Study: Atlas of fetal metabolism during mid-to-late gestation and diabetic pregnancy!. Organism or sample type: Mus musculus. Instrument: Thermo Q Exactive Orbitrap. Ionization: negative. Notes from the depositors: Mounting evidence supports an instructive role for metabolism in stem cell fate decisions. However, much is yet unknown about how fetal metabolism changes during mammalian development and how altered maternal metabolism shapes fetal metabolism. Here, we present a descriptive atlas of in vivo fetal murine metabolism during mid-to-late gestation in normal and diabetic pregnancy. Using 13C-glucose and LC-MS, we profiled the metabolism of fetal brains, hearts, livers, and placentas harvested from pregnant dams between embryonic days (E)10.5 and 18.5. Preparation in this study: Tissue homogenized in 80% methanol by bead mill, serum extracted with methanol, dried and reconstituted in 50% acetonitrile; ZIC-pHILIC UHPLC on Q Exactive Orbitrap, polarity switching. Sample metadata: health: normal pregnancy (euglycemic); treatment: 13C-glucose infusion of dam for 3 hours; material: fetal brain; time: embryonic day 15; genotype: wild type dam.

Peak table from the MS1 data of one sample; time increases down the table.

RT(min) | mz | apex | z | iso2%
3.29 | 228.930 | 1.1e4 | - | -
3.34 | 281.097 | 2.1e5 | 1 | -
3.34 | 212.001 | 9.4e4 | - | -
3.34 | 88.039 | 8.3e4 | - | -
3.34 | 392.066 | 8.2e4 | 1 | -
3.34 | 218.113 | 6.2e4 | - | -
3.34 | 146.080 | 5.8e4 | - | -
3.34 | 459.193 | 4.7e4 | - | -
3.34 | 451.171 | 4.5e4 | - | -
3.34 | 215.066 | 3.5e4 | - | -
3.34 | 188.938 | 2.7e4 | - | -
3.34 | 290.028 | 2.5e4 | - | -
3.34 | 151.011 | 2.4e4 | - | -
3.34 | 182.044 | 2.4e4 | - | -
3.34 | 392.118 | 2.1e4 | - | -
3.34 | 344.144 | 2.1e4 | - | -
3.34 | 321.079 | 2.1e4 | - | -
3.34 | 136.006 | 1.8e4 | - | -
3.34 | 163.059 | 1.4e4 | - | -
3.34 | 177.039 | 1.4e4 | - | -
3.34 | 457.236 | 1.3e4 | - | -
3.34 | 399.056 | 1.3e4 | - | -
3.34 | 903.959 | 1.1e4 | - | -
3.34 | 134.006 | 9.7e3 | - | -
3.40 | 429.188 | 1.1e5 | 1 | -
3.40 | 262.066 | 6.2e4 | - | -
3.40 | 400.052 | 4.6e4 | - | -
3.40 | 257.076 | 3.7e4 | - | -
3.40 | 266.088 | 2.6e4 | - | -
3.40 | 86.023 | 2.0e4 | - | -
3.40 | 207.086 | 1.9e4 | - | -
3.40 | 160.006 | 1.6e4 | - | -
3.40 | 71.048 | 1.5e4 | - | -
3.40 | 481.175 | 1.3e4 | - | -
3.40 | 177.090 | 1.2e4 | - | -
3.45 | 180.040 | 6.3e4 | - | -
3.45 | 116.958 | 4.3e4 | - | -
3.45 | 90.017 | 3.1e4 | - | -
3.45 | 221.028 | 2.2e4 | - | -
3.45 | 218.059 | 2.0e4 | - | -
3.45 | 184.953 | 1.9e4 | - | -
3.45 | 363.139 | 1.6e4 | - | -
3.50 | 409.180 | 9.5e4 | 1 | -
3.50 | 165.054 | 3.6e4 | - | -
3.50 | 243.079 | 2.3e4 | - | -
3.50 | 114.018 | 1.5e4 | - | -
3.50 | 236.003 | 1.4e4 | - | -
3.50 | 193.106 | 1.2e4 | - | -
3.50 | 125.059 | 1.1e4 | - | -
3.50 | 107.048 | 1.1e4 | - | -
3.50 | 136.039 | 9.6e3 | - | -
3.56 | 180.032 | 6.8e4 | - | -
3.56 | 120.995 | 3.4e4 | - | -
3.56 | 133.059 | 1.7e4 | - | -
3.56 | 401.158 | 1.6e4 | - | -
3.61 | 161.007 | 1.9e5 | - | -
3.61 | 164.000 | 1.1e5 | - | -
3.61 | 408.112 | 9.3e4 | 1 | -
3.61 | 210.984 | 6.0e4 | - | -
3.61 | 400.089 | 5.5e4 | - | -
3.61 | 256.092 | 4.7e4 | - | -
3.61 | 110.974 | 3.2e4 | - | -
3.61 | 394.090 | 2.9e4 | - | -
3.61 | 407.108 | 2.6e4 | - | -
3.61 | 148.006 | 2.4e4 | - | -
3.61 | 430.094 | 2.3e4 | - | -
3.61 | 370.953 | 2.1e4 | - | -
3.61 | 412.191 | 1.5e4 | - | -
3.67 | 193.080 | 2.0e5 | - | -
3.67 | 379.013 | 1.6e5 | 1 | -
3.67 | 79.955 | 7.8e4 | - | -
3.67 | 142.049 | 5.9e4 | - | -
3.67 | 166.024 | 4.8e4 | - | -
3.67 | 166.039 | 4.3e4 | - | -
3.67 | 198.952 | 4.2e4 | - | -
3.67 | 174.054 | 2.4e4 | - | -
3.67 | 378.009 | 2.0e4 | - | -
3.67 | 306.025 | 1.9e4 | - | -
3.67 | 489.099 | 1.7e4 | - | -
3.67 | 699.671 | 1.7e4 | - | -
3.72 | 190.016 | 1.2e5 | - | -
3.72 | 187.998 | 9.8e4 | - | -
3.72 | 377.104 | 8.2e4 | - | -
3.72 | 100.002 | 4.5e4 | - | -
3.72 | 167.016 | 4.1e4 | - | -
3.72 | 72.991 | 3.4e4 | - | -
3.72 | 147.064 | 3.3e4 | - | -
3.72 | 112.039 | 3.2e4 | - | -
3.72 | 181.025 | 3.0e4 | - | -
3.72 | 355.023 | 2.7e4 | - | -
3.72 | 212.052 | 2.6e4 | - | -
3.72 | 357.095 | 2.6e4 | - | -
3.72 | 227.991 | 2.4e4 | - | -
3.72 | 202.070 | 2.4e4 | - | -
3.72 | 301.071 | 2.4e4 | - | -
3.72 | 182.945 | 2.4e4 | - | -
3.72 | 355.059 | 2.0e4 | - | -
3.72 | 409.127 | 1.9e4 | - | -
3.72 | 182.976 | 1.6e4 | - | -
3.72 | 170.019 | 1.5e4 | - | -
3.72 | 197.956 | 1.3e4 | - | -
3.78 | 105.045 | 5.9e4 | - | -
3.78 | 339.981 | 5.7e4 | - | -
3.78 | 166.029 | 3.0e4 | - | -
3.78 | 166.007 | 1.9e4 | - | -
3.78 | 249.999 | 1.2e4 | - | -
3.83 | 379.170 | 4.4e4 | - | -
3.83 | 208.060 | 2.5e4 | - | -
3.83 | 400.159 | 2.2e4 | - | -
3.83 | 166.022 | 2.0e4 | - | -
3.83 | 203.031 | 2.0e4 | - | -
3.83 | 220.935 | 1.9e4 | - | -
3.83 | 169.060 | 1.9e4 | - | -
3.83 | 422.071 | 1.8e4 | - | -
3.83 | 165.996 | 1.7e4 | - | -
3.88 | 74.023 | 3.7e4 | - | -
3.88 | 204.032 | 3.3e4 | - | -
3.88 | 166.042 | 3.0e4 | - | -
3.88 | 165.959 | 2.5e4 | - | -
3.88 | 182.979 | 2.4e4 | - | -
3.88 | 276.930 | 2.0e4 | - | -
3.88 | 292.139 | 1.9e4 | - | -
3.94 | 178.016 | 1.7e5 | - | -
3.94 | 216.086 | 9.9e4 | - | -
3.94 | 89.044 | 8.3e4 | - | -
3.94 | 411.107 | 4.8e4 | - | -
3.94 | 250.074 | 3.4e4 | - | -
3.94 | 327.083 | 3.2e4 | - | -
3.94 | 248.052 | 2.7e4 | - | -
3.94 | 392.136 | 2.6e4 | - | -
3.94 | 183.041 | 2.2e4 | - | -
3.99 | 147.043 | 1.1e5 | - | -
3.99 | 89.010 | 9.4e4 | - | -
3.99 | 92.009 | 8.6e4 | - | -
3.99 | 90.035 | 7.9e4 | - | -
3.99 | 338.035 | 5.5e4 | - | -
3.99 | 199.036 | 4.5e4 | - | -
3.99 | 166.956 | 3.2e4 | - | -
3.99 | 288.088 | 2.9e4 | - | -
3.99 | 163.038 | 2.6e4 | - | -
3.99 | 353.113 | 2.4e4 | - | -
3.99 | 266.009 | 2.1e4 | - | -
3.99 | 340.032 | 1.8e4 | - | -
3.99 | 165.067 | 1.8e4 | - | -
3.99 | 301.139 | 1.8e4 | - | -
4.04 | 350.107 | 6.9e4 | - | -
4.04 | 434.139 | 5.3e4 | - | -
4.04 | 164.056 | 5.3e4 | - | -
4.04 | 164.046 | 4.1e4 | - | -
4.04 | 204.062 | 4.0e4 | - | -
4.04 | 150.021 | 3.9e4 | - | -
4.04 | 258.078 | 3.5e4 | - | -
4.04 | 287.988 | 2.9e4 | - | -
4.04 | 80.010 | 2.1e4 | - | -
4.04 | 122.023 | 1.9e4 | - | -
4.04 | 123.055 | 1.7e4 | - | -
4.04 | 160.948 | 1.4e4 | - | -
4.04 | 328.154 | 1.3e4 | - | -
4.10 | 408.139 | 1.7e5 | - | -
4.10 | 92.056 | 1.3e5 | - | -
4.10 | 296.098 | 1.0e5 | - | -
4.10 | 90.036 | 1.0e5 | - | -
4.10 | 193.060 | 1.0e5 | - | -
4.10 | 92.038 | 7.4e4 | - | -
4.10 | 115.019 | 6.7e4 | - | -
4.10 | 462.170 | 6.6e4 | - | -
4.10 | 412.101 | 6.3e4 | - | -
4.10 | 435.087 | 5.5e4 | - | -
4.10 | 184.966 | 5.4e4 | - | -
4.10 | 328.043 | 5.3e4 | - | -
4.10 | 265.043 | 4.6e4 | - | -
4.10 | 90.015 | 4.1e4 | - | -
4.10 | 359.123 | 3.9e4 | - | -
4.10 | 425.117 | 3.5e4 | - | -
4.10 | 454.147 | 3.5e4 | - | -
4.10 | 167.052 | 3.3e4 | - | -
4.10 | 201.056 | 3.0e4 | - | -
4.10 | 406.145 | 2.6e4 | - | -
4.10 | 278.069 | 2.5e4 | - | -
4.10 | 211.007 | 2.3e4 | - | -
4.10 | 236.172 | 2.0e4 | - | -
4.15 | 87.007 | 2.1e5 | 1 | -
4.15 | 89.018 | 1.5e5 | - | -
4.15 | 92.045 | 1.1e5 | - | -
4.15 | 224.021 | 1.1e5 | - | -
4.15 | 404.129 | 8.7e4 | - | -
4.15 | 122.966 | 7.5e4 | - | -
4.15 | 172.060 | 3.7e4 | - | -
4.15 | 464.186 | 3.3e4 | - | -
4.15 | 341.077 | 3.1e4 | - | -
4.15 | 166.029 | 3.0e4 | - | -
4.15 | 91.052 | 2.8e4 | - | -
4.15 | 258.919 | 2.5e4 | - | -
4.15 | 330.129 | 2.0e4 | - | -
4.20 | 89.035 | 1.7e5 | - | -
4.20 | 92.041 | 1.6e5 | 1 | 106
4.20 | 288.984 | 1.3e5 | - | -
4.20 | 250.035 | 1.1e5 | - | -
4.20 | 223.038 | 9.5e4 | - | -
4.20 | 433.071 | 6.3e4 | - | -
